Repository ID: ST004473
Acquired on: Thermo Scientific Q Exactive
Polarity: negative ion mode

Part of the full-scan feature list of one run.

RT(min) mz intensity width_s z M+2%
3.05 217.003 5.9e4 12 - -
3.06 166.984 1.5e5 19 - -
3.06 123.902 6.3e4 25 - -
3.07 278.001 6.8e4 16 - -
3.07 74.024 6.7e4 43 - -
3.07 238.885 3.7e4 15 - -
3.07 234.976 3.6e4 16 - -
3.07 174.992 3.5e4 13 - -
3.08 179.038 3.6e5 36 - -
3.08 235.954 3.4e5 19 - -
3.08 156.991 1.2e5 24 - -
3.08 82.030 8.5e4 78 - -
3.08 200.889 5.2e4 14 - -
3.09 105.038 3.8e5 28 - -
3.09 113.022 1.4e5 16 - -
3.09 100.004 4.3e4 56 - -
3.10 138.876 8.9e4 4 - -
3.10 141.070 3.5e4 21 - -
3.11 96.985 5.0e4 39 - -
3.12 95.980 2.4e5 56 - -
3.12 125.036 5.0e4 53 - -
3.12 263.097 3.8e4 25 - -
3.14 116.972 2.5e5 21 - -
3.14 130.061 1.3e5 29 - -
3.14 95.010 7.9e4 18 - -
3.14 313.931 5.3e4 15 - -
3.14 222.937 3.7e4 18 - -
3.15 158.124 2.9e5 7 - -
3.15 71.013 1.0e5 10 - -
3.15 120.020 5.7e4 32 - -
3.15 232.979 4.9e4 21 - -
3.15 128.045 4.8e4 38 - -
3.16 108.996 2.9e5 21 - -
3.16 136.052 4.6e4 29 - -
3.16 118.952 3.9e4 19 - -
3.17 154.947 2.9e5 22 - -
3.17 156.965 6.6e4 19 - -
3.17 176.984 6.4e4 28 - -
3.17 164.072 5.7e4 47 - -
3.17 82.041 4.6e4 27 - -
